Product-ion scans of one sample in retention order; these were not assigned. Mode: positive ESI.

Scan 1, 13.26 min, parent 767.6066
| peak | Mass | Abundance |
| :--- | :--- | :--- |
| 1 | 357.2907 | 100 |
| 2 | 358.2929 | 34 |
| 3 | 339.2774 | 11 |
| 4 | 359.2934 | 5 |
| 5 | 161.1382 | 4 |
| 6 | 215.1861 | 4 |
| 7 | 247.1775 | 4 |
| 8 | 275.2056 | 4 |
| 9 | 195.1440 | 3 |
| 10 | 221.1620 | 3 |
| 11 | 375.2900 | 3 |
| 12 | 181.1254 | 3 |
| 13 | 311.2859 | 3 |
| 14 | 149.1365 | 3 |

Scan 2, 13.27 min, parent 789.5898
| peak | Mass | Abundance |
| :--- | :--- | :--- |
| 1 | 789.5871 | 100 |
| 2 | 415.2908 | 8 |
| 3 | 397.2807 | 5 |
| 4 | 358.2947 | 3 |
| 5 | 357.2906 | 3 |
| 6 | 433.3023 | 3 |
| 7 | 434.2978 | 3 |
| 8 | 359.2926 | 2 |
| 9 | 417.2939 | 2 |
| 10 | 263.2213 | 2 |
| 11 | 398.2880 | 2 |
| 12 | 416.3027 | 2 |
| 13 | 213.1741 | 2 |
| 14 | 343.0375 | 2 |

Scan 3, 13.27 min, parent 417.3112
| peak | Mass | Abundance |
| :--- | :--- | :--- |
| 1 | 177.0960 | 100 |
| 2 | 137.0626 | 45 |
| 3 | 151.0741 | 27 |
| 4 | 150.0730 | 26 |
| 5 | 175.0810 | 26 |
| 6 | 417.3088 | 22 |
| 7 | 178.1004 | 18 |
| 8 | 295.1509 | 18 |
| 9 | 385.2791 | 16 |
| 10 | 121.0689 | 14 |
| 11 | 191.1147 | 14 |
| 12 | 179.0807 | 11 |
| 13 | 149.0966 | 10 |
| 14 | 189.1021 | 10 |

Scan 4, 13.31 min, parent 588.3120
| peak | Mass | Abundance |
| :--- | :--- | :--- |
| 1 | 301.1635 | 100 |
| 2 | 288.1550 | 27 |
| 3 | 302.1671 | 22 |
| 4 | 299.1482 | 16 |
| 5 | 289.1588 | 9 |
| 6 | 300.1506 | 5 |
| 7 | 588.3132 | 4 |
| 8 | 464.2370 | 3 |
| 9 | 287.1437 | 3 |
| 10 | 273.1692 | 3 |
| 11 | 586.3016 | 2 |
| 12 | 286.1364 | 2 |
| 13 | 515.2864 | 2 |
| 14 | 273.1317 | 2 |

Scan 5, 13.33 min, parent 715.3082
| peak | Mass | Abundance |
| :--- | :--- | :--- |
| 1 | 578.1716 | 100 |
| 2 | 579.1816 | 75 |
| 3 | 377.1422 | 72 |
| 4 | 715.3054 | 42 |
| 5 | 240.0124 | 41 |
| 6 | 376.1370 | 36 |
| 7 | 414.3115 | 36 |
| 8 | 225.0233 | 28 |
| 9 | 357.2882 | 25 |
| 10 | 713.5621 | 23 |
| 11 | 713.4587 | 21 |
| 12 | 580.1777 | 21 |
| 13 | 358.2936 | 20 |
| 14 | 378.1454 | 18 |

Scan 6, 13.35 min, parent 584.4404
| peak | Mass | Abundance |
| :--- | :--- | :--- |
| 1 | 299.1477 | 100 |
| 2 | 301.1625 | 52 |
| 3 | 288.1553 | 17 |
| 4 | 159.1217 | 17 |
| 5 | 300.1508 | 16 |
| 6 | 286.1413 | 12 |
| 7 | 581.4276 | 12 |
| 8 | 352.2525 | 10 |
| 9 | 197.1359 | 10 |
| 10 | 139.1135 | 10 |
| 11 | 160.0938 | 10 |
| 12 | 271.1509 | 9 |
| 13 | 143.0883 | 9 |
| 14 | 157.1035 | 8 |

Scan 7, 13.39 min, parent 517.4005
| peak | Mass | Abundance |
| :--- | :--- | :--- |
| 1 | 517.4019 | 100 |
| 2 | 438.1499 | 12 |
| 3 | 515.3570 | 11 |
| 4 | 236.9902 | 10 |
| 5 | 187.1542 | 9 |
| 6 | 161.0772 | 9 |
| 7 | 106.8848 | 9 |
| 8 | 479.2694 | 9 |
| 9 | 475.2916 | 8 |
| 10 | 392.3467 | 8 |
| 11 | 378.0916 | 8 |
| 12 | 347.1913 | 8 |
| 13 | 114.0604 | 8 |
| 14 | 181.0857 | 8 |

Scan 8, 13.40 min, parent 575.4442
| peak | Mass | Abundance |
| :--- | :--- | :--- |
| 1 | 575.4477 | 100 |
| 2 | 351.2579 | 22 |
| 3 | 573.4308 | 21 |
| 4 | 311.2240 | 14 |
| 5 | 247.1773 | 13 |
| 6 | 298.2890 | 13 |
| 7 | 313.2445 | 11 |
| 8 | 271.1552 | 11 |
| 9 | 281.1407 | 11 |
| 10 | 124.0128 | 11 |
| 11 | 212.1592 | 11 |
| 12 | 187.1542 | 11 |
| 13 | 221.9279 | 10 |
| 14 | 529.3708 | 10 |

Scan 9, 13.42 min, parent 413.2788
| peak | Mass | Abundance |
| :--- | :--- | :--- |
| 1 | 301.1484 | 100 |
| 2 | 413.2780 | 97 |
| 3 | 189.0204 | 53 |
| 4 | 171.0109 | 24 |
| 5 | 190.0196 | 16 |
| 6 | 411.3214 | 15 |
| 7 | 411.3647 | 14 |
| 8 | 156.0959 | 12 |
| 9 | 373.2219 | 11 |
| 10 | 203.1540 | 11 |
| 11 | 226.9038 | 11 |
| 12 | 310.1773 | 11 |
| 13 | 233.2383 | 10 |
| 14 | 245.0879 | 10 |

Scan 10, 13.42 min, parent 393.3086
| peak | Mass | Abundance |
| :--- | :--- | :--- |
| 1 | 149.0276 | 100 |
| 2 | 393.3102 | 13 |
| 3 | 150.0315 | 11 |
| 4 | 151.0329 | 4 |
| 5 | 281.1852 | 3 |
| 6 | 271.1258 | 3 |
| 7 | 121.0340 | 3 |
| 8 | 167.0417 | 3 |
| 9 | 158.9951 | 2 |
| 10 | 89.8781 | 2 |
| 11 | 391.2707 | 2 |
| 12 | 319.2681 | 2 |
| 13 | 225.0566 | 2 |
| 14 | 162.9114 | 2 |

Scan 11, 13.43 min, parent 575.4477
| peak | Mass | Abundance |
| :--- | :--- | :--- |
| 1 | 575.4453 | 100 |
| 2 | 352.2600 | 25 |
| 3 | 351.2604 | 25 |
| 4 | 573.4187 | 22 |
| 5 | 353.2650 | 19 |
| 6 | 535.3469 | 17 |
| 7 | 572.3305 | 16 |
| 8 | 87.9326 | 15 |
| 9 | 346.8618 | 14 |
| 10 | 180.1064 | 14 |
| 11 | 248.2097 | 14 |
| 12 | 351.2288 | 14 |
| 13 | 180.1267 | 13 |
| 14 | 308.2374 | 13 |

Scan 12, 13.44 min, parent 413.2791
| peak | Mass | Abundance |
| :--- | :--- | :--- |
| 1 | 413.2782 | 100 |
| 2 | 301.1498 | 51 |
| 3 | 189.0191 | 23 |
| 4 | 149.1030 | 12 |
| 5 | 119.0929 | 12 |
| 6 | 171.0096 | 11 |
| 7 | 341.7972 | 9 |
| 8 | 151.0791 | 9 |
| 9 | 317.0625 | 8 |
| 10 | 205.1248 | 8 |
| 11 | 294.2925 | 8 |
| 12 | 121.0094 | 8 |
| 13 | 215.0555 | 7 |
| 14 | 251.2219 | 7 |

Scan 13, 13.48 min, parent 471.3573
| peak | Mass | Abundance |
| :--- | :--- | :--- |
| 1 | 471.3603 | 100 |
| 2 | 469.3904 | 21 |
| 3 | 139.0757 | 14 |
| 4 | 469.3561 | 13 |
| 5 | 413.2850 | 12 |
| 6 | 209.1726 | 11 |
| 7 | 339.3131 | 10 |
| 8 | 213.1384 | 9 |
| 9 | 187.1565 | 9 |
| 10 | 234.1797 | 9 |
| 11 | 284.2681 | 9 |
| 12 | 439.4104 | 9 |
| 13 | 184.8927 | 8 |
| 14 | 361.2004 | 8 |

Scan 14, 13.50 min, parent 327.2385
| peak | Mass | Abundance |
| :--- | :--- | :--- |
| 1 | 327.2400 | 100 |
| 2 | 215.8914 | 10 |
| 3 | 284.3094 | 10 |
| 4 | 217.8897 | 9 |
| 5 | 325.2274 | 9 |
| 6 | 229.0372 | 8 |
| 7 | 325.3370 | 8 |
| 8 | 192.9053 | 8 |
| 9 | 105.0349 | 8 |
| 10 | 269.1354 | 7 |
| 11 | 103.0803 | 7 |
| 12 | 143.8370 | 7 |
| 13 | 144.1375 | 7 |
| 14 | 227.1819 | 7 |

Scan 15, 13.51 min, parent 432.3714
| peak | Mass | Abundance |
| :--- | :--- | :--- |
| 1 | 191.1119 | 100 |
| 2 | 151.0791 | 62 |
| 3 | 164.0863 | 50 |
| 4 | 192.1157 | 20 |
| 5 | 152.0866 | 18 |
| 6 | 189.0964 | 18 |
| 7 | 177.0951 | 14 |
| 8 | 205.1305 | 9 |
| 9 | 173.1012 | 8 |
| 10 | 135.0837 | 8 |
| 11 | 295.3057 | 8 |
| 12 | 176.0825 | 7 |
| 13 | 95.0886 | 7 |
| 14 | 149.0668 | 7 |

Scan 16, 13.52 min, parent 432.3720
| peak | Mass | Abundance |
| :--- | :--- | :--- |
| 1 | 191.1118 | 100 |
| 2 | 151.0791 | 64 |
| 3 | 164.0878 | 46 |
| 4 | 189.0963 | 21 |
| 5 | 152.0861 | 18 |
| 6 | 135.0857 | 15 |
| 7 | 205.1277 | 13 |
| 8 | 192.1161 | 12 |
| 9 | 177.0951 | 10 |
| 10 | 163.0805 | 9 |
| 11 | 295.3057 | 8 |
| 12 | 149.1010 | 8 |
| 13 | 165.0940 | 7 |
| 14 | 95.0896 | 7 |

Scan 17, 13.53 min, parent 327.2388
| peak | Mass | Abundance |
| :--- | :--- | :--- |
| 1 | 327.2371 | 100 |
| 2 | 233.9054 | 11 |
| 3 | 195.1732 | 10 |
| 4 | 303.3048 | 8 |
| 5 | 325.2345 | 8 |
| 6 | 281.1569 | 8 |
| 7 | 215.8972 | 7 |
| 8 | 240.8865 | 7 |
| 9 | 149.1394 | 7 |
| 10 | 227.1072 | 7 |
| 11 | 228.2499 | 7 |
| 12 | 230.8841 | 7 |
| 13 | 184.0668 | 6 |
| 14 | 272.2166 | 6 |

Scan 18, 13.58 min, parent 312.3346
| peak | Mass | Abundance |
| :--- | :--- | :--- |
| 1 | 312.3343 | 100 |
| 2 | 148.0922 | 12 |
| 3 | 271.2691 | 10 |
| 4 | 199.0799 | 9 |
| 5 | 230.1465 | 9 |
| 6 | 108.0941 | 9 |
| 7 | 147.0779 | 8 |
| 8 | 116.1141 | 8 |
| 9 | 189.2451 | 7 |
| 10 | 297.1253 | 7 |
| 11 | 171.1177 | 7 |
| 12 | 275.7925 | 7 |
| 13 | 142.1302 | 7 |
| 14 | 130.1269 | 7 |

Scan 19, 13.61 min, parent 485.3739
| peak | Mass | Abundance |
| :--- | :--- | :--- |
| 1 | 485.3727 | 100 |
| 2 | 483.3797 | 6 |
| 3 | 148.0535 | 4 |
| 4 | 223.8919 | 3 |
| 5 | 121.1099 | 3 |
| 6 | 268.3370 | 3 |
| 7 | 466.3963 | 3 |
| 8 | 205.1186 | 3 |
| 9 | 300.9822 | 3 |
| 10 | 479.8425 | 3 |
| 11 | 267.1465 | 3 |
| 12 | 360.3425 | 3 |
| 13 | 247.2672 | 2 |
| 14 | 391.2045 | 2 |

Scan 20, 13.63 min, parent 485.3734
| peak | Mass | Abundance |
| :--- | :--- | :--- |
| 1 | 485.3752 | 100 |
| 2 | 483.3562 | 14 |
| 3 | 151.0775 | 4 |
| 4 | 444.3113 | 3 |
| 5 | 245.2209 | 3 |
| 6 | 108.0838 | 3 |
| 7 | 131.1058 | 3 |
| 8 | 148.0517 | 3 |
| 9 | 158.9745 | 3 |
| 10 | 265.2201 | 2 |
| 11 | 252.1389 | 2 |
| 12 | 330.7952 | 2 |
| 13 | 399.2660 | 2 |
| 14 | 467.1649 | 2 |

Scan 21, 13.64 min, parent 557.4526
| peak | Mass | Abundance |
| :--- | :--- | :--- |
| 1 | 557.4562 | 100 |
| 2 | 165.0935 | 10 |
| 3 | 277.1542 | 9 |
| 4 | 287.1675 | 8 |
| 5 | 320.2979 | 7 |
| 6 | 133.1140 | 7 |
| 7 | 213.1353 | 7 |
| 8 | 439.3642 | 7 |
| 9 | 555.4313 | 7 |
| 10 | 97.0872 | 7 |
| 11 | 520.2616 | 7 |
| 12 | 180.9460 | 7 |
| 13 | 296.3446 | 6 |
| 14 | 204.0325 | 6 |

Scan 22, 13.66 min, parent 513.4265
| peak | Mass | Abundance |
| :--- | :--- | :--- |
| 1 | 513.4258 | 100 |
| 2 | 283.2739 | 5 |
| 3 | 176.0711 | 5 |
| 4 | 387.3652 | 4 |
| 5 | 203.1364 | 3 |
| 6 | 189.0949 | 3 |
| 7 | 329.1310 | 3 |
| 8 | 175.1194 | 3 |
| 9 | 277.9460 | 3 |
| 10 | 148.0439 | 3 |
| 11 | 498.4061 | 3 |
| 12 | 373.1438 | 3 |
| 13 | 255.2259 | 3 |
| 14 | 179.1086 | 3 |

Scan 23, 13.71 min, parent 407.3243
| peak | Mass | Abundance |
| :--- | :--- | :--- |
| 1 | 407.3242 | 100 |
| 2 | 319.2665 | 16 |
| 3 | 312.2588 | 10 |
| 4 | 171.1097 | 10 |
| 5 | 151.0854 | 9 |
| 6 | 365.2756 | 9 |
| 7 | 207.9894 | 9 |
| 8 | 149.1404 | 9 |
| 9 | 175.0191 | 9 |
| 10 | 143.1009 | 9 |
| 11 | 323.1783 | 9 |
| 12 | 237.1300 | 8 |
| 13 | 203.0199 | 8 |
| 14 | 346.0609 | 8 |

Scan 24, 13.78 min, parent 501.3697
| peak | Mass | Abundance |
| :--- | :--- | :--- |
| 1 | 160.0793 | 100 |
| 2 | 159.0723 | 14 |
| 3 | 149.0290 | 11 |
| 4 | 257.2814 | 10 |
| 5 | 499.3287 | 10 |
| 6 | 228.2375 | 10 |
| 7 | 152.0687 | 9 |
| 8 | 375.2955 | 9 |
| 9 | 137.0716 | 9 |
| 10 | 499.3755 | 9 |
| 11 | 48.9865 | 9 |
| 12 | 211.1031 | 9 |
| 13 | 252.9097 | 9 |
| 14 | 337.1524 | 9 |

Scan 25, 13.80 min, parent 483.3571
| peak | Mass | Abundance |
| :--- | :--- | :--- |
| 1 | 483.3567 | 100 |
| 2 | 451.1418 | 13 |
| 3 | 175.1545 | 12 |
| 4 | 131.0830 | 12 |
| 5 | 197.0461 | 12 |
| 6 | 227.0617 | 12 |
| 7 | 318.2200 | 12 |
| 8 | 170.9903 | 11 |
| 9 | 464.4107 | 11 |
| 10 | 481.2831 | 10 |
| 11 | 153.0655 | 10 |
| 12 | 317.1041 | 10 |
| 13 | 321.1735 | 10 |
| 14 | 158.9669 | 9 |

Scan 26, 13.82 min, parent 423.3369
| peak | Mass | Abundance |
| :--- | :--- | :--- |
| 1 | 165.0945 | 100 |
| 2 | 205.1261 | 24 |
| 3 | 166.0981 | 14 |
| 4 | 109.1041 | 13 |
| 5 | 177.0947 | 11 |
| 6 | 107.0885 | 9 |
| 7 | 203.1109 | 8 |
| 8 | 204.1160 | 7 |
| 9 | 119.0910 | 7 |
| 10 | 231.1431 | 7 |
| 11 | 161.1370 | 6 |
| 12 | 164.0859 | 6 |
| 13 | 309.1930 | 6 |
| 14 | 213.1322 | 6 |

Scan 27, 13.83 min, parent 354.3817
| peak | Mass | Abundance |
| :--- | :--- | :--- |
| 1 | 354.3812 | 100 |
| 2 | 284.3019 | 40 |
| 3 | 285.3093 | 12 |
| 4 | 158.1600 | 5 |
| 5 | 144.1413 | 4 |
| 6 | 167.1135 | 4 |
| 7 | 102.0945 | 4 |
| 8 | 114.1364 | 4 |
| 9 | 286.3209 | 3 |
| 10 | 116.1104 | 3 |
| 11 | 286.2988 | 3 |
| 12 | 312.1009 | 3 |
| 13 | 282.2851 | 3 |
| 14 | 190.9140 | 3 |

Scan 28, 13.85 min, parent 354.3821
| peak | Mass | Abundance |
| :--- | :--- | :--- |
| 1 | 354.3823 | 100 |
| 2 | 284.3024 | 45 |
| 3 | 285.3050 | 6 |
| 4 | 102.0950 | 6 |
| 5 | 312.3327 | 4 |
| 6 | 158.1593 | 3 |
| 7 | 259.1976 | 3 |
| 8 | 230.1541 | 3 |
| 9 | 229.0276 | 3 |
| 10 | 225.0531 | 2 |
| 11 | 326.3414 | 2 |
| 12 | 124.1139 | 2 |
| 13 | 171.1176 | 2 |
| 14 | 245.2206 | 2 |

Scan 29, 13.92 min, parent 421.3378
| peak | Mass | Abundance |
| :--- | :--- | :--- |
| 1 | 421.3384 | 100 |
| 2 | 165.0964 | 18 |
| 3 | 321.1457 | 14 |
| 4 | 319.2640 | 13 |
| 5 | 149.0278 | 11 |
| 6 | 221.0563 | 11 |
| 7 | 306.9428 | 10 |
| 8 | 149.1414 | 9 |
| 9 | 394.8850 | 9 |
| 10 | 365.1541 | 9 |
| 11 | 150.1042 | 8 |
| 12 | 229.1241 | 8 |
| 13 | 146.9880 | 8 |
| 14 | 191.1943 | 8 |

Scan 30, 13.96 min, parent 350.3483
| peak | Mass | Abundance |
| :--- | :--- | :--- |
| 1 | 350.3488 | 100 |
| 2 | 107.0528 | 14 |
| 3 | 189.0151 | 13 |
| 4 | 263.0969 | 13 |
| 5 | 259.0884 | 13 |
| 6 | 304.1001 | 12 |
| 7 | 165.1380 | 11 |
| 8 | 210.2283 | 11 |
| 9 | 97.1027 | 11 |
| 10 | 185.9125 | 11 |
| 11 | 228.1888 | 11 |
| 12 | 182.1615 | 11 |
| 13 | 125.0945 | 10 |
| 14 | 163.1211 | 10 |

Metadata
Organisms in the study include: Homo sapiens, Rattus norvegicus
Mass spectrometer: maXis
Preparation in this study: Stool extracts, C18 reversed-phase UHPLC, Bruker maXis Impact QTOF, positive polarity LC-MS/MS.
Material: stool
Method: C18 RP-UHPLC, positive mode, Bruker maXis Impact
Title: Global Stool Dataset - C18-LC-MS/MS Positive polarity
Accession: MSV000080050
